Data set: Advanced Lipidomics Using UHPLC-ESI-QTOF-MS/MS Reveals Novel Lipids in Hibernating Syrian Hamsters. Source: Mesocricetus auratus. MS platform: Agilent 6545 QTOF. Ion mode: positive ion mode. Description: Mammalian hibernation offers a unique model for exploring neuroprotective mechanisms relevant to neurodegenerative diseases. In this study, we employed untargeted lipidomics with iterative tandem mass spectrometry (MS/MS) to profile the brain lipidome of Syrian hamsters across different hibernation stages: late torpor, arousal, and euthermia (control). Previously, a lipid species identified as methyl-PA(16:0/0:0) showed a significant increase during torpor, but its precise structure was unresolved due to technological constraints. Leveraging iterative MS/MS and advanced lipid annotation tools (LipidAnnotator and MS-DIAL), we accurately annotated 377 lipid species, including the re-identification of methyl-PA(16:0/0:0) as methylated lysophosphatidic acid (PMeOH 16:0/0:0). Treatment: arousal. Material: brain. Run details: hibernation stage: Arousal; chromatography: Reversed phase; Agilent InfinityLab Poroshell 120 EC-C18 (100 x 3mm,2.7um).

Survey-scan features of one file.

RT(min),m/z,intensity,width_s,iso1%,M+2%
11.54,840.703,1.3e4,5,55,15
11.54,782.649,1.1e4,5,63,-
11.54,592.566,8.9e3,5,46,14
11.54,614.548,6.2e3,5,48,-
11.54,854.637,6.1e3,5,52,-
11.54,720.553,5.1e3,6,-,-
11.56,788.619,3.6e6,7,47,11
11.56,846.672,1.2e6,7,52,12
11.56,810.600,3.2e5,6,45,10
11.56,892.601,2.0e4,7,45,14
11.56,826.572,1.9e4,6,42,18
11.56,811.101,1.1e4,6,-,-
11.56,895.576,8.3e3,7,51,14
11.56,1576.223,7.2e3,5,105,52
11.56,568.335,6.4e3,6,28,-
11.59,814.633,2.7e5,5,45,10
11.59,872.686,7.8e4,5,49,12
11.59,836.614,1.9e4,6,49,-
11.59,811.668,1.5e4,4,-,-
11.61,796.628,8.7e4,4,44,12
11.61,774.645,4.3e4,5,67,22
11.61,758.222,3.2e4,4,70,58
11.61,799.248,2.9e4,4,71,57
11.61,832.698,1.1e4,5,52,-
11.63,746.570,5.6e4,5,40,9
11.63,822.643,5.4e4,5,45,13
11.63,800.660,2.4e4,5,59,-
11.63,739.569,1.4e4,5,46,-
11.63,768.551,1.4e4,6,43,12
11.63,858.713,7.5e3,5,54,-
11.63,734.614,7.1e3,4,39,-
11.63,464.358,6.8e3,463,-,-
11.63,790.535,6.5e3,5,48,-
11.64,830.646,4.0e4,5,50,14
11.64,866.719,2.1e4,5,51,16
11.64,626.619,1.8e4,5,41,-
11.64,1262.371,1.5e4,4,101,75
11.64,1261.370,1.1e4,4,-,-
11.64,778.574,9.9e3,5,49,-
11.64,391.284,6.5e3,51,29,-
11.64,1221.344,6.3e3,3,106,66
11.64,430.389,5.3e3,415,32,-
11.66,772.585,4.4e4,5,47,-
11.66,808.629,4.1e4,5,45,-
11.66,794.567,1.3e4,5,48,-
11.66,786.645,1.3e4,5,51,-
11.66,768.635,9.3e3,5,67,25
11.66,844.697,7.0e3,5,55,-
11.66,568.564,6.1e3,5,43,-
11.66,816.549,5.7e3,6,47,-
11.66,371.317,5.1e3,55,31,-
11.68,834.644,8.4e4,4,45,-
11.68,794.650,1.9e4,4,46,-
11.68,765.583,1.3e4,6,50,16
11.68,870.714,1.2e4,4,52,-
11.68,742.575,8.3e3,5,48,14
11.68,760.628,7.5e3,5,-,-
11.69,844.606,8.4e3,16,59,-
11.69,526.431,5.8e3,419,-,-
11.71,761.652,2.3e4,5,47,11
11.71,1127.348,6.5e3,4,107,98
11.73,780.631,6.4e4,4,41,10
11.73,623.620,3.3e4,6,41,9
11.73,758.650,2.9e4,4,45,-
11.73,638.619,2.4e4,4,47,-
11.73,816.703,2.3e4,4,52,-
11.73,848.659,1.1e4,4,-,-
11.73,787.666,8.6e3,4,-,-
11.73,565.566,8.0e3,8,41,-
11.73,840.648,6.8e3,8,44,14
11.73,826.675,6.1e3,5,-,-
11.73,805.679,5.4e3,5,-,-
11.73,827.675,5.3e3,5,45,-
11.74,368.425,1.6e4,52,32,-
11.74,784.662,6.5e3,4,60,-
11.76,806.606,1.9e4,6,75,31
11.76,642.545,8.6e3,4,55,-
11.76,828.587,6.1e3,6,46,-
11.78,526.519,1.5e4,5,34,-
11.78,776.620,9.2e3,5,45,-
11.78,482.405,6.8e3,426,-,-
11.78,799.667,5.9e3,6,-,-
11.79,548.504,1.7e5,5,34,6
11.79,780.591,1.6e5,4,48,12
11.79,802.572,4.9e4,4,45,15
11.79,824.554,2.2e4,4,50,-
11.79,668.561,1.8e4,4,47,-
11.79,475.414,1.7e4,5,34,-
11.79,589.530,1.2e4,6,42,11
11.79,818.648,1.2e4,5,44,-
11.79,673.517,7.3e3,4,53,-
11.79,419.352,5.7e3,5,-,-
11.79,796.664,5.7e3,5,-,-
11.81,802.634,1.5e4,5,47,14
11.83,691.527,3.0e4,6,43,11
11.83,704.558,5.1e3,4,50,-
11.83,649.516,5.0e3,5,40,-
11.84,730.575,1.2e5,5,39,9
11.84,686.572,5.2e4,4,47,15
11.84,752.556,2.8e4,4,44,-
11.84,772.621,1.7e4,6,47,-
11.84,727.597,1.4e4,4,52,21
11.84,774.538,1.0e4,5,42,-
11.86,884.732,6.4e5,4,56,14
11.86,826.679,6.4e5,5,51,13
11.86,808.668,5.1e5,5,48,-
11.86,858.715,2.8e5,4,47,12
11.86,800.662,2.7e5,5,45,12
11.86,782.652,2.2e5,5,49,-
11.86,814.644,5.1e4,4,51,-
11.86,864.633,2.9e4,5,51,-
11.86,798.638,2.6e4,4,49,-
11.86,670.577,1.8e4,5,48,-
11.86,664.624,1.6e4,5,47,12
11.86,838.618,1.3e4,4,50,-
11.86,638.608,8.2e3,5,-,-
11.86,856.690,7.1e3,4,49,-
11.86,647.615,6.3e3,4,-,-
11.86,830.677,6.1e3,4,53,-
11.86,711.602,5.1e3,5,69,-
11.88,848.661,8.0e5,5,52,12
11.88,822.645,3.6e5,5,46,11
11.88,756.592,3.5e5,5,43,9
11.88,778.572,6.1e4,6,42,-
11.88,748.622,1.8e4,5,46,12
11.88,644.561,1.5e4,6,-,-
11.88,930.661,1.1e4,6,48,-
11.88,904.645,4.9e3,5,54,-
11.88,755.617,4.8e3,13,-,-
11.89,774.637,4.8e4,6,42,12
11.89,612.556,2.3e4,5,36,10
11.89,577.519,1.4e4,5,43,-
11.89,800.554,1.3e4,7,53,-
11.89,589.461,1.1e4,27,39,12
11.91,662.573,3.2e5,5,42,8
11.91,667.528,1.8e5,4,37,8
11.91,873.268,9.9e4,4,77,64
11.91,832.241,4.2e4,4,-,-
11.91,683.501,2.8e4,4,41,16
11.91,834.240,2.7e4,3,50,-
11.91,645.547,2.5e4,3,-,-
11.91,617.512,2.5e4,4,40,-
11.91,627.534,1.7e4,4,50,-
11.91,703.598,1.6e4,5,48,-
11.91,640.588,1.3e4,25,46,27
11.91,341.305,1.1e4,6,-,-
11.91,438.379,6.7e3,450,-,-
11.93,652.636,2.6e5,4,39,7
11.93,594.582,5.1e4,4,46,12
11.93,782.606,3.1e4,5,48,-
11.93,576.571,2.8e4,4,41,-
11.93,616.564,2.2e4,4,37,-
11.93,638.572,1.3e4,6,46,-
11.93,804.587,9.9e3,5,51,-
11.93,643.527,8.6e3,6,47,-
11.93,620.596,8.2e3,8,-,-
11.93,603.534,6.3e3,5,-,-
11.94,832.665,5.0e5,4,48,11
11.94,810.683,3.1e5,4,46,11
11.94,868.736,2.5e5,4,51,12
11.94,792.671,4.3e4,4,47,13
11.94,806.648,4.0e4,4,44,-
11.94,678.650,3.3e4,5,47,11
11.94,784.661,2.5e4,10,52,16
11.94,581.562,1.1e4,14,44,-
11.94,914.666,8.2e3,4,-,-
11.96,813.686,2.9e5,4,47,12
11.96,835.668,5.5e4,4,-,-
11.96,787.669,2.3e4,5,50,14
11.96,695.676,8.5e3,4,-,-
11.96,522.597,5.4e3,23,41,-
11.98,824.660,2.1e5,4,44,-
11.98,850.675,1.8e5,3,47,11
11.98,802.677,1.8e5,3,52,13
11.98,828.693,1.4e5,4,51,13
11.98,704.667,8.1e4,4,46,10
11.98,860.729,3.9e4,6,46,-
11.98,790.632,3.2e4,5,43,-
11.98,886.745,3.1e4,4,53,-
11.98,668.619,2.2e4,22,46,11
11.98,141.139,1.2e4,378,-,-
11.98,646.610,1.1e4,6,-,-
11.98,640.621,9.7e3,6,46,-
11.98,866.652,9.7e3,5,-,-
11.98,666.638,8.2e3,4,-,-
11.98,906.661,6.1e3,4,56,-
11.99,816.649,9.4e4,5,44,11
11.99,862.674,3.1e4,4,55,-
11.99,872.731,3.0e4,4,55,-
11.99,874.701,3.0e4,5,49,15
11.99,840.691,1.5e4,3,54,-
11.99,767.601,1.2e4,4,-,-
11.99,800.616,1.2e4,4,46,-
11.99,127.123,1.2e4,382,13,-
11.99,822.681,1.2e4,3,53,-
11.99,762.645,7.3e3,3,-,-
12.01,836.662,1.6e5,4,44,12
12.01,796.667,4.8e4,4,56,16
12.01,842.664,4.4e4,5,48,13
12.01,900.717,1.3e4,4,54,-
12.01,793.617,7.1e3,4,56,-
12.01,918.665,5.1e3,6,59,-
12.01,864.645,5.1e3,6,43,-
12.03,721.508,2.8e5,23,44,9
12.03,870.751,4.4e4,4,52,-
12.03,113.108,2.0e4,393,-,-
12.03,696.649,8.9e3,23,47,-
12.03,808.622,8.7e3,6,67,29
12.03,838.630,7.1e3,7,65,-
12.04,834.680,1.1e5,4,-,-
12.04,812.698,6.3e4,4,-,-
12.04,808.664,2.8e4,4,-,-
12.04,786.681,1.8e4,3,-,-
12.04,844.734,1.1e4,4,-,-
12.06,947.286,9.8e4,3,86,77
12.06,663.454,9.2e4,23,44,9
12.06,906.259,2.8e4,3,83,72
12.06,846.680,1.1e4,4,52,-
12.06,764.573,8.0e3,16,-,-
12.06,670.578,7.3e3,4,-,-
12.06,824.694,6.4e3,3,67,-
12.06,685.435,5.5e3,13,45,-
12.08,815.700,4.4e4,4,67,-
12.08,532.439,1.4e4,34,37,-
12.08,692.666,1.3e4,5,49,-
12.08,837.683,1.1e4,4,-,-
12.08,515.413,9.8e3,34,-,-
12.08,820.663,9.4e3,4,54,-
12.08,156.138,8.2e3,388,-,-
12.08,667.645,6.2e3,17,-,-
12.08,537.394,5.6e3,21,36,-
12.08,693.521,5.4e3,5,-,-
12.09,651.651,1.8e4,5,42,13
12.09,672.592,1.3e4,5,49,-
12.09,677.547,6.2e3,5,43,-
12.09,593.598,5.8e3,6,40,-
12.09,789.683,5.2e3,5,47,-
12.11,838.677,2.7e4,4,47,-
12.11,876.690,1.6e4,4,59,17
12.11,854.707,5.6e3,6,66,-
12.11,690.604,5.1e3,4,-,-
12.13,850.675,2.9e5,4,48,11
12.13,828.693,8.5e4,4,50,12
12.13,758.606,8.2e4,4,44,9
12.13,810.682,7.3e4,4,48,-
12.13,886.745,3.8e4,4,53,-
12.13,780.587,2.5e4,5,45,-
12.13,866.648,1.8e4,4,55,-
12.13,806.603,1.4e4,5,46,-
12.13,802.569,1.2e4,5,41,-
12.13,932.676,7.1e3,6,-,-
12.14,554.550,4.1e4,6,35,6
12.14,784.622,4.0e4,5,46,14
12.14,573.466,3.9e4,25,36,10
12.16,619.527,7.3e3,4,-,-
12.16,810.638,5.5e3,4,-,-
12.18,647.459,9.5e4,4,45,9
12.18,645.542,1.4e4,4,41,-
12.18,661.516,7.2e3,4,34,-
12.19,834.680,5.4e4,4,48,13
12.19,1021.305,4.6e4,3,96,84
12.19,813.699,1.4e4,4,28,-
12.19,980.278,1.2e4,4,97,91
12.19,870.750,1.1e4,4,52,-
12.19,794.686,4.8e3,3,72,-
12.21,706.684,3.6e5,4,44,9
12.21,648.629,5.4e4,4,45,10
12.21,670.611,4.1e4,4,41,10
12.21,630.618,2.7e4,4,43,-
12.21,680.666,2.1e4,4,47,-
12.21,686.585,6.9e3,4,49,-
12.24,852.690,3.3e4,4,48,14
12.24,830.707,1.8e4,4,60,23
12.24,609.593,1.1e4,19,44,21
12.24,795.632,8.2e3,4,50,-
12.24,802.667,6.0e3,7,55,24
12.26,864.690,5.2e3,5,-,-
12.28,815.704,9.6e3,6,55,-
12.28,878.816,8.0e3,6,65,26
12.29,836.695,2.1e4,5,56,16
12.29,814.712,1.1e4,4,-,-
12.29,872.765,5.7e3,3,-,-
12.31,628.374,1.0e4,5,41,-
12.31,870.694,6.3e3,7,63,19
12.33,1095.323,3.3e4,4,104,102
12.33,708.697,1.1e4,5,57,-
12.33,1055.297,9.5e3,3,88,62
12.33,844.679,8.2e3,7,56,17
12.33,1054.296,8.2e3,4,-,-
12.34,720.697,7.1e3,4,48,-
12.36,694.681,6.8e3,4,71,-
12.39,655.598,1.1e4,5,-,-
12.39,786.637,7.8e3,6,53,-
12.39,614.572,5.9e3,5,40,15
12.39,425.399,5.7e3,5,31,-
12.39,619.527,5.4e3,5,40,-
12.46,1169.342,4.8e4,4,116,-
12.46,1128.314,1.2e4,4,112,-
12.47,906.848,1.2e4,8,63,23
12.49,582.581,1.7e4,6,37,10
12.49,637.624,7.2e3,24,51,21
12.51,708.697,1.1e4,4,51,-
12.56,773.644,2.4e4,5,48,14
12.56,732.617,4.9e3,5,53,17
12.59,1244.362,6.8e4,4,103,67
12.59,1243.361,5.4e4,4,-,-
12.59,1202.334,1.3e4,4,118,-
12.61,757.650,3.0e5,5,44,11
12.61,699.595,3.4e4,5,43,14
12.61,721.577,9.6e3,5,49,18
12.69,683.629,6.0e3,6,52,24
12.71,934.879,6.6e3,10,65,23
12.72,1317.380,4.9e4,4,130,-
12.72,1276.352,1.2e4,4,122,-
12.77,853.682,4.5e4,4,62,19
12.77,812.655,6.5e3,4,65,24
12.86,1392.400,5.8e4,4,116,84
12.86,1391.398,4.0e4,4,-,-
12.86,1351.371,1.4e4,4,104,84
12.86,1350.371,1.0e4,4,-,-
12.91,883.734,6.5e3,13,59,20
12.97,665.655,6.6e3,23,50,18
12.99,1466.418,4.3e4,5,121,91
12.99,1465.416,2.7e4,5,-,-
12.99,1424.389,7.4e3,5,140,-
13.06,897.750,5.9e3,13,57,19
13.16,1540.436,2.8e4,4,117,96
13.16,1539.435,1.7e4,4,-,-
13.16,1499.408,7.6e3,4,108,92
13.19,781.703,5.0e3,14,50,18
13.24,911.766,1.0e4,13,52,18
13.27,833.734,6.8e3,11,54,-
13.29,921.746,2.3e5,4,63,18
13.29,880.718,2.4e4,4,65,19
13.29,863.691,9.1e3,6,64,23
13.29,885.673,8.7e3,4,71,19
13.32,1614.454,1.5e4,4,125,-
13.32,1613.453,9.0e3,4,-,-
13.34,925.780,5.0e3,16,61,21
13.36,795.718,5.7e3,14,47,18
13.46,110.097,9.0e3,385,-,-
13.47,847.749,6.7e3,13,56,-
13.51,1688.472,8.6e3,4,128,-
13.57,809.734,1.6e4,8,49,16
13.59,768.707,6.3e3,8,55,16
13.62,835.750,1.1e4,10,66,-
13.66,939.808,9.6e3,9,60,22
13.67,861.765,1.2e4,11,57,-
13.69,887.781,5.8e3,12,57,-
13.77,153.139,5.0e3,431,-,-
13.79,823.750,1.5e4,14,56,18
13.79,782.723,6.0e3,13,56,17
13.82,767.723,6.0e3,6,52,16
13.86,849.765,9.2e3,14,60,-
13.87,875.781,8.0e3,13,62,-
13.89,967.828,4.9e3,10,67,23
14.04,837.765,3.2e4,9,56,16
14.04,796.738,1.2e4,9,53,19
14.04,801.694,4.9e3,9,53,20
14.06,941.828,1.3e4,7,65,23
14.09,863.781,1.3e4,11,63,-
14.09,915.812,7.9e3,12,62,25
14.11,889.796,1.1e4,12,66,21
14.14,304.300,1.1e4,454,-,-
14.22,402.358,8.2e3,424,-,-
14.29,851.781,2.3e4,14,59,17
14.29,810.754,8.3e3,14,54,19
14.31,877.796,7.2e3,15,60,-
14.47,130.159,9.3e3,390,-,-
14.54,943.843,2.5e4,8,64,21
14.54,902.816,4.9e3,8,-,-
14.56,917.828,1.3e4,10,66,22
14.57,891.812,1.2e4,11,60,22
14.59,865.797,4.4e4,9,56,16
14.59,824.770,1.5e4,9,48,15
14.59,829.725,5.7e3,9,53,17
14.81,138.128,7.1e3,385,-,-
14.89,879.812,9.0e3,17,68,20
15.21,919.843,5.7e3,9,60,29
15.24,893.828,1.8e4,9,58,18
15.24,852.801,6.4e3,9,57,23
15.56,139.123,1.7e4,499,-,-
15.87,116.144,6.1e3,385,-,-
16.00,921.859,2.0e4,9,61,22
16.00,880.832,6.6e3,9,64,21
16.24,124.112,4.9e3,385,-,-
16.70,125.107,3.2e4,501,-,-
16.92,949.890,2.2e4,9,62,19
16.92,908.864,6.7e3,10,66,25
17.14,213.009,7.4e3,350,-,-
17.54,111.092,2.3e4,493,-,-
17.64,170.154,1.5e4,386,-,-
17.95,241.003,1.4e4,352,-,-
17.95,104.992,6.1e3,362,-,-
17.97,268.998,1.1e4,317,8,-
17.99,102.128,8.6e4,371,7,-
18.04,164.921,6.3e3,6,-,-
